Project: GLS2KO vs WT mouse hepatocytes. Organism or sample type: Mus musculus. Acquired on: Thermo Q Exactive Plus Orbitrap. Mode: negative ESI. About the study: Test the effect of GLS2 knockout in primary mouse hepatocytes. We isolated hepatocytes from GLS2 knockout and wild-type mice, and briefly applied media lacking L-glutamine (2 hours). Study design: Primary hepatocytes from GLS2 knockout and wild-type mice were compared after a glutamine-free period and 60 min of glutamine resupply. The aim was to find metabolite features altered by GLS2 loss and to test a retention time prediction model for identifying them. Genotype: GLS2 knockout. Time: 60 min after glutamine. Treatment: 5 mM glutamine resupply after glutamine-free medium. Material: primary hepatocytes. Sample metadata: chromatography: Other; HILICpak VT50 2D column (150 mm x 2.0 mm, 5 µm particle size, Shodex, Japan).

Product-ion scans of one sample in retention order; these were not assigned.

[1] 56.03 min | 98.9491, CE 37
{98.9490, 100%},{82.9541, 4%}

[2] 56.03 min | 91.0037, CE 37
{50.0033, 100%},{59.0595, 64%}

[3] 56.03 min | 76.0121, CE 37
{76.0122, 100%},{73.9966, 8%},{63.3543, 5%}

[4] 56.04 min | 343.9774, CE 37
{98.9491, 100%},{126.9053, 5%}

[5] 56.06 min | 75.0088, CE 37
{75.0088, 100%},{72.9931, 7%}

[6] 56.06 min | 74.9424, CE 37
{72.9931, 100%},{74.9403, 8%},{74.9447, 8%}

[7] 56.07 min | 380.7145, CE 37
{126.9051, 100%},{380.7151, 12%}

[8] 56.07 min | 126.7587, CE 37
{126.9051, 100%},{126.7570, 1%},{127.0480, 1%}

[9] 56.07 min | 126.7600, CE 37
{126.9051, 100%},{127.0488, 1%},{126.7564, 1%}

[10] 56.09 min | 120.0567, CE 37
{120.0567, 100%},{85.9245, 7%},{61.9654, 7%}

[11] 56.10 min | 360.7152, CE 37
{360.7151, 100%},{126.9052, 77%},{111.3481, 7%},{92.6054, 6%}

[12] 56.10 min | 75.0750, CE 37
{72.9931, 100%},{75.0737, 7%}

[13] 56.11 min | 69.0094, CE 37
{69.0095, 100%},{60.5709, 4%},{59.0693, 4%}

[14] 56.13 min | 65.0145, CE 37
{65.0145, 100%},{64.0067, 6%}

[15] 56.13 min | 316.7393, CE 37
{316.7397, 100%},{126.9052, 24%},{146.8236, 2%},{196.0496, 2%}

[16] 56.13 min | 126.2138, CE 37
{50.1888, 100%},{64.4904, 97%},{68.5408, 83%}

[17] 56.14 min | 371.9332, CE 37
{126.9051, 100%}

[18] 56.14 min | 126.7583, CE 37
{126.9051, 100%},{127.0496, 1%}

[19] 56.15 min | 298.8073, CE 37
{126.9050, 100%},{87.1176, 14%},{54.0731, 12%},{55.0671, 11%},{102.8849, 11%}

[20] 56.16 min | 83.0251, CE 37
{83.0251, 100%},{72.7320, 2%},{62.0471, 2%},{70.1881, 2%},{51.5942, 2%},{67.0552, 2%},{65.3625, 1%},{74.2024, 1%}

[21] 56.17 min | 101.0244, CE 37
{84.9512, 100%}

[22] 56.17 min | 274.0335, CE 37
{98.9491, 100%},{73.8129, 7%},{266.3891, 7%},{74.6383, 6%},{267.3531, 6%},{74.9052, 6%},{225.5153, 6%},{130.3027, 6%}

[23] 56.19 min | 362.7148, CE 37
{362.7145, 100%},{126.9048, 87%},{327.2638, 7%},{92.9842, 5%}

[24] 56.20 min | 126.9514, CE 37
{126.9051, 100%},{127.0494, 1%}

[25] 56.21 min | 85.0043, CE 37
{85.0044, 100%},{57.9933, 6%},{71.0826, 3%}

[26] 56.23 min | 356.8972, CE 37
{126.9051, 100%}

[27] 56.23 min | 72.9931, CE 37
{72.9930, 100%},{72.3422, 24%},{72.3387, 14%}

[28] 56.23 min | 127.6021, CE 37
{82.0380, 100%},{58.9988, 86%},{100.8828, 77%}

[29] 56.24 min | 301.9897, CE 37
{126.9051, 100%}

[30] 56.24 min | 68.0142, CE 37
{68.0141, 100%},{50.0033, 87%}

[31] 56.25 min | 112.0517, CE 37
{112.0517, 100%},{99.0347, 9%},{75.1616, 8%},{64.1638, 7%}

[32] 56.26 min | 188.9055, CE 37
{126.9052, 100%},{72.6423, 69%},{61.1796, 56%},{93.0227, 53%},{71.3096, 43%},{110.7547, 43%},{75.2032, 42%},{89.4368, 41%},{51.4179, 40%}

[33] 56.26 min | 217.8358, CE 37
{217.8361, 100%},{126.9052, 55%},{64.8102, 4%},{60.1620, 4%},{51.5155, 4%},{193.6886, 4%},{109.2329, 4%},{59.6108, 3%}

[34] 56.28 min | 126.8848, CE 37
{126.9048, 100%}

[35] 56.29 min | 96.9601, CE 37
{96.9601, 100%},{78.9588, 5%},{72.2300, 4%},{72.2333, 3%},{63.3095, 3%}

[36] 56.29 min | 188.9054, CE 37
{174.8896, 100%},{80.4551, 6%},{150.9468, 5%},{85.9074, 4%}

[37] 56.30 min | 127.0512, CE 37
{126.9050, 100%}

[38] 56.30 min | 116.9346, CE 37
{116.9350, 100%},{73.0295, 71%},{90.0096, 18%}

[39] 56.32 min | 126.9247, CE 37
{126.9050, 100%}

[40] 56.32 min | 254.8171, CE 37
{126.9051, 100%},{254.8177, 15%}
